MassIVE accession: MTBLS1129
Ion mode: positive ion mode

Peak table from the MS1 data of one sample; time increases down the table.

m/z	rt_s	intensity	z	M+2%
330.337	364	1.3e4	1	-
634.273	364	5.3e3	-	-
386.327	365	1.8e4	1	5
613.300	365	4.9e3	1	-
448.340	365	1.0e4	1	-
635.277	365	7.6e3	-	-
665.187	365	5.0e3	1	49
232.927	365	5.8e3	-	-
125.082	365	5.1e3	-	-
184.003	366	1.1e4	-	-
466.292	366	1.7e4	-	-
255.942	366	1.0e4	-	-
371.268	366	5.6e3	-	-
332.330	366	5.4e3	1	-
399.771	366	4.9e3	-	-
272.933	366	7.2e3	-	-
255.945	367	1.0e4	-	-
468.341	367	4.8e3	1	-
235.169	367	2.1e4	-	-
273.646	367	1.6e4	2	-
286.310	368	1.3e4	1	-
528.309	368	6.8e3	1	-
492.241	369	9.4e3	1	-
449.197	369	7.7e3	1	-
341.316	369	7.5e3	-	-
340.321	369	3.0e4	-	-
570.353	369	2.7e4	1	-
246.623	369	1.5e4	2	-
476.273	369	1.2e4	1	-
530.319	369	9.0e3	-	-
304.653	369	6.6e3	2	-
506.358	369	5.2e3	-	-
279.233	369	1.7e4	-	-
125.087	369	5.1e3	-	-
506.364	369	5.0e3	-	-
546.358	370	9.6e3	-	-
494.292	370	6.8e3	2	-
592.334	370	6.3e3	-	-
236.999	370	4.8e3	-	-
597.282	370	2.5e4	-	-
240.099	370	2.4e4	1	-
276.650	370	1.9e4	-	-
295.195	370	8.8e3	-	-
259.658	370	7.1e3	2	-
598.278	370	7.0e3	-	-
496.745	370	3.6e4	1	-
309.625	370	3.6e4	2	-
534.296	370	3.1e4	1	8
603.297	370	2.9e4	1	6
518.555	370	2.4e4	-	-
268.656	370	2.0e4	-	-
496.856	370	2.0e4	1	-
336.220	370	1.6e4	1	-
459.246	370	1.6e4	-	-
301.636	370	1.4e4	2	-
586.306	370	6.8e3	-	-
318.120	370	6.6e3	1	-
269.643	370	5.5e3	-	-
665.260	370	5.5e3	1	-
507.320	370	5.1e3	2	-
276.654	370	2.1e4	-	-
478.325	370	2.0e4	1	-
564.314	370	1.1e4	-	-
280.170	370	1.0e4	2	-
318.624	370	6.4e3	2	-
269.163	370	5.3e3	-	-
507.329	370	4.8e3	-	-
502.347	370	4.5e3	-	-
356.526	370	4.4e3	3	-
457.276	371	6.7e3	-	-
165.047	372	4.7e3	-	-
332.333	372	1.1e4	1	-
414.334	372	5.9e3	-	-
332.328	372	1.1e4	1	-
125.083	372	5.3e3	-	-
259.631	372	4.9e3	-	-
341.305	373	4.5e3	-	-
398.326	373	9.3e3	1	-
126.989	373	4.5e3	-	-
184.002	374	1.0e4	-	-
99.512	374	5.5e3	-	-
303.231	374	1.5e4	-	-
239.966	374	7.7e3	-	-
272.933	374	7.3e3	-	-
475.276	374	5.2e3	-	-
522.357	374	4.6e3	-	-
184.985	374	4.5e3	-	-
504.308	374	1.6e4	1	-
435.286	374	1.5e4	-	-
246.125	374	5.2e3	-	-
605.549	374	4.7e3	1	-
225.911	375	5.1e3	-	-
796.537	375	1.2e4	1	15
390.334	375	5.1e3	-	-
292.657	375	3.2e4	2	-
630.307	375	4.9e3	1	-
316.230	376	1.3e4	1	-
757.469	376	1.3e4	-	-
380.333	376	7.6e3	-	-
329.210	376	6.8e3	-	-
491.241	376	6.8e3	-	-
215.092	376	4.8e3	-	-
336.309	376	3.3e4	1	-
568.337	376	3.2e4	1	-
255.631	376	2.2e4	-	-
538.244	376	1.4e4	-	-
151.096	376	1.1e4	-	-
555.236	376	7.8e3	-	-
329.206	376	6.6e3	-	-
560.225	376	5.5e3	-	-
492.737	376	4.9e3	-	-
725.547	376	4.6e3	-	-
335.279	376	2.8e4	-	-
247.125	376	2.5e4	-	-
454.679	376	2.2e4	-	-
490.222	376	1.3e4	-	-
282.277	376	1.2e4	-	-
473.767	376	1.1e4	-	-
510.216	376	7.6e3	-	-
454.788	376	7.3e3	-	-
375.206	376	6.0e3	-	-
365.137	376	5.8e3	-	-
691.459	376	4.5e3	-	-
603.295	377	2.5e4	1	-
473.270	377	2.2e4	2	-
945.521	377	1.2e4	1	-
433.232	377	1.0e4	-	-
450.358	377	5.6e3	-	-
431.186	377	5.4e3	-	-
618.248	377	5.4e3	-	-
375.199	377	5.0e3	-	-
713.444	377	3.4e4	-	-
513.264	377	2.2e4	2	-
472.212	377	8.4e3	-	-
505.275	377	8.3e3	2	-
540.318	377	6.7e3	2	-
739.900	377	5.5e3	2	-
519.558	377	4.9e3	-	-
495.291	377	2.1e4	-	-
993.124	377	1.1e4	1	-
318.617	377	9.9e3	-	-
463.765	377	6.5e3	2	-
444.369	378	2.3e4	1	-
486.298	378	2.2e4	2	-
752.941	378	1.1e4	1	-
472.772	378	1.0e4	-	-
259.147	378	9.7e3	-	-
971.594	378	9.6e3	1	27
647.434	378	8.6e3	-	-
143.953	378	5.7e3	-	-
760.929	378	5.2e3	2	-
564.314	378	2.7e4	1	-
482.737	378	1.5e4	2	-
374.187	378	1.4e4	2	-
297.147	378	1.2e4	2	-
582.299	378	1.0e4	1	29
140.543	378	8.2e3	-	-
792.423	378	6.8e3	2	-
136.930	378	6.5e3	-	-
362.520	378	5.1e3	3	-
784.463	378	4.7e3	-	-
500.983	378	4.7e3	-	-
664.246	378	4.6e3	-	-
259.658	378	3.5e4	2	-
991.991	378	3.3e4	1	-
500.682	378	3.0e4	-	-
177.957	378	2.1e4	-	-
517.313	378	1.8e4	2	-
499.581	378	1.5e4	-	-
534.789	378	1.5e4	1	-
503.285	378	1.4e4	-	-
277.665	378	1.2e4	-	-
342.336	378	1.1e4	1	-
763.259	378	9.7e3	2	-
788.977	378	8.8e3	1	-
772.960	378	8.6e3	2	-
148.532	378	8.0e3	-	-
595.260	378	7.7e3	-	-
685.391	378	6.2e3	-	-
296.055	378	6.0e3	-	-
681.754	378	5.6e3	3	-
478.554	378	4.9e3	-	-
523.809	378	4.9e3	-	-
990.129	378	4.4e3	-	-
267.943	379	3.6e4	-	-
500.848	379	2.7e4	-	-
502.106	379	2.6e4	-	-
289.177	379	2.2e4	-	-
525.301	379	2.1e4	2	-
565.781	379	1.5e4	1	-
277.669	379	1.3e4	-	-
522.799	379	1.3e4	1	-
521.637	379	1.1e4	3	-
268.318	379	1.0e4	-	-
543.276	379	1.0e4	2	-
771.959	379	1.0e4	2	-
997.672	379	9.7e3	1	-
603.410	379	9.6e3	-	-
289.675	379	9.5e3	2	-
516.047	379	9.3e3	-	-
